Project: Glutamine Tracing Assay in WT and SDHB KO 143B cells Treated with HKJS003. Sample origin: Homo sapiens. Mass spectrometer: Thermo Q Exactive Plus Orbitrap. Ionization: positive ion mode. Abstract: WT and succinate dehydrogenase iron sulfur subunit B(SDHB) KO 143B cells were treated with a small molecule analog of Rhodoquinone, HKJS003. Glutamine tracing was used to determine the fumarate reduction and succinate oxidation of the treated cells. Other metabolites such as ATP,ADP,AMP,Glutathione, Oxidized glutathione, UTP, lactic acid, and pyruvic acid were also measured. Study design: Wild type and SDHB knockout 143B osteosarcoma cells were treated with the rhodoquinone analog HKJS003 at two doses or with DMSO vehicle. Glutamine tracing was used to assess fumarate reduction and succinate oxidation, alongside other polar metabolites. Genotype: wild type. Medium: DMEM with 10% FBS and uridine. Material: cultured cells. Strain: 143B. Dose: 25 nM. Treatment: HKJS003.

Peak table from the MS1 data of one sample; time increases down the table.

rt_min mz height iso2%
10.28 355.173 4.3e4 -
10.31 175.144 2.6e5 -
10.31 289.131 2.0e5 -
10.31 277.103 9.8e4 -
10.31 284.114 8.0e4 -
10.31 311.112 3.6e4 -
10.31 193.123 3.6e4 -
10.31 358.234 3.1e4 -
10.33 288.134 2.9e5 -
10.33 310.115 6.8e4 -
10.33 127.076 3.1e4 -
10.33 142.098 2.8e4 -
10.35 144.048 2.9e5 -
10.35 283.117 1.4e5 -
10.35 286.127 6.8e4 -
10.35 405.023 4.5e4 -
10.35 135.081 4.1e4 -
10.35 232.170 3.5e4 -
10.35 198.149 3.3e4 -
10.38 139.098 3.9e4 -
10.38 240.925 3.8e4 -
10.38 149.059 3.6e4 -
10.40 298.097 1.1e5 -
10.40 291.082 9.8e4 -
10.40 340.285 8.0e4 -
10.40 139.988 4.0e4 -
10.40 560.471 3.7e4 -
10.40 179.092 3.5e4 -
10.43 336.140 1.4e5 -
10.43 134.045 9.2e4 -
10.43 313.064 8.1e4 -
10.43 290.146 6.6e4 -
10.43 205.004 4.3e4 -
10.43 88.074 3.6e4 -
10.45 183.975 1.1e5 -
10.45 218.984 7.8e4 -
10.45 335.090 7.0e4 -
10.45 178.086 3.8e4 -
10.45 137.096 3.6e4 -
10.45 115.964 3.4e4 -
10.45 280.984 3.0e4 -
10.45 570.458 2.9e4 -
10.47 262.907 1.4e5 -
10.47 237.955 7.7e4 -
10.47 236.957 6.1e4 -
10.47 379.916 5.5e4 -
10.47 303.921 4.4e4 -
10.47 380.858 4.0e4 -
10.47 163.098 3.6e4 -
10.47 200.201 3.6e4 -
10.47 120.091 3.4e4 -
10.47 322.874 3.3e4 -
10.50 188.176 8.2e4 -
10.50 650.148 3.5e4 -
10.50 250.094 3.5e4 -
10.50 221.017 3.3e4 -
10.50 133.101 3.3e4 -
10.50 333.300 3.2e4 -
10.50 111.075 2.9e4 -
10.50 382.866 2.8e4 -
10.52 156.991 2.8e5 -
10.52 330.073 1.2e5 -
10.52 220.926 1.1e5 -
10.52 201.973 9.8e4 -
10.52 198.017 4.9e4 -
10.52 122.007 4.7e4 -
10.52 242.999 4.1e4 -
10.52 155.082 3.7e4 -
10.52 105.063 3.7e4 -
10.52 217.950 3.2e4 -
10.55 300.892 8.4e4 -
10.55 243.074 5.6e4 -
10.55 253.180 4.5e4 -
10.55 223.955 4.4e4 -
10.57 484.277 1.3e5 -
10.57 336.087 5.0e4 -
10.57 708.512 3.9e4 -
10.57 399.172 3.4e4 -
10.57 125.096 3.1e4 -
10.60 203.007 2.9e5 -
10.60 214.180 3.5e4 -
10.60 84.064 2.9e4 -
10.60 244.033 2.6e4 -
10.62 164.930 1.6e5 -
10.62 158.986 1.1e5 -
10.62 158.922 5.1e4 -
10.62 180.904 3.8e4 -
10.64 91.055 8.6e4 -
10.64 160.133 3.6e4 -
10.64 197.117 3.3e4 -
10.67 238.038 7.3e4 -
10.67 141.066 3.6e4 -
10.67 232.170 3.6e4 -
10.67 280.984 3.1e4 -
10.67 236.165 2.9e4 -
10.69 152.082 5.4e4 -
10.69 118.091 4.6e4 -
10.69 169.122 3.5e4 -
10.69 167.082 3.5e4 -
10.69 88.079 3.3e4 -
10.69 108.058 3.2e4 -
10.69 165.102 3.0e4 -
10.69 289.274 2.8e4 -
10.72 106.087 3.9e4 -
10.72 100.040 3.6e4 -
10.72 183.169 3.4e4 -
10.72 272.222 3.4e4 -
10.74 146.165 2.1e5 -
10.74 129.139 5.9e4 -
10.74 191.129 4.1e4 -
10.74 288.134 4.1e4 -
10.74 206.118 2.9e4 -
10.74 105.070 2.8e4 -
10.74 170.154 2.7e4 -
10.77 277.103 1.6e5 -
10.77 674.097 1.3e5 -
10.77 205.155 1.2e5 -
10.77 635.142 1.1e5 -
10.77 138.066 3.9e4 -
10.77 220.133 3.7e4 -
10.77 167.093 3.0e4 -
10.79 640.159 1.3e5 -
10.79 641.156 1.1e5 -
10.79 259.093 8.0e4 -
10.79 399.145 4.6e4 -
10.79 436.342 4.4e4 -
10.79 204.087 4.4e4 -
10.79 239.201 3.7e4 -
10.79 84.056 3.6e4 -
10.79 127.123 3.3e4 -
10.79 111.081 3.0e4 -
10.79 210.113 2.9e4 -
10.81 624.190 3.8e5 13
10.81 623.194 2.6e5 -
10.81 617.168 1.8e5 -
10.81 616.170 1.6e5 -
10.81 670.078 1.3e5 -
10.81 622.185 1.3e5 -
10.81 646.173 6.7e4 -
10.81 164.144 4.1e4 -
10.81 268.104 4.0e4 -
10.81 168.978 3.4e4 -
10.81 156.133 3.0e4 -
10.84 675.094 2.3e5 -
10.84 676.092 1.6e5 24
10.84 669.079 1.1e5 -
10.84 680.111 8.7e4 -
10.84 681.108 7.4e4 -
10.84 682.106 5.4e4 -
10.84 255.232 4.2e4 -
10.84 110.097 3.5e4 -
10.84 309.592 3.5e4 -
10.86 263.087 2.1e5 -
10.86 671.076 1.0e5 -
10.86 245.077 8.8e4 -
10.86 98.985 5.7e4 -
10.86 108.058 3.9e4 -
10.86 169.097 3.4e4 -
10.86 137.096 3.3e4 -
10.86 150.027 3.3e4 -
10.89 271.054 1.0e5 -
10.89 254.082 6.0e4 -
10.89 250.069 6.0e4 -
10.89 253.085 5.6e4 -
10.89 277.032 4.9e4 -
10.89 126.055 4.3e4 -
10.89 159.100 3.9e4 -
10.89 761.220 3.2e4 -
10.89 285.069 3.1e4 -
10.89 212.106 3.1e4 -
10.89 196.126 2.7e4 -
10.91 206.152 2.3e5 -
10.91 259.021 1.3e5 -
10.91 183.965 4.4e4 -
10.91 215.158 4.4e4 -
10.91 142.098 4.0e4 -
10.91 552.003 4.0e4 -
10.91 604.923 3.4e4 -
10.91 124.059 3.1e4 -
10.94 530.034 1.8e5 -
10.94 142.939 1.1e5 -
10.94 506.944 1.1e5 -
10.94 74.095 9.0e4 -
10.94 166.015 7.0e4 -
10.94 299.014 6.9e4 -
10.94 244.024 5.1e4 -
10.94 232.170 4.5e4 -
10.96 547.972 2.5e5 17
10.96 506.961 1.6e5 -
10.96 523.972 1.1e5 -
10.96 130.154 7.3e4 -
10.96 528.941 5.7e4 -
10.96 164.921 5.7e4 -
10.96 377.229 3.3e4 -
10.98 340.285 5.3e4 -
10.98 150.128 4.2e4 -
10.98 166.117 3.5e4 -
10.98 279.102 3.1e4 -
10.98 117.111 2.9e4 -
10.98 536.374 2.8e4 -
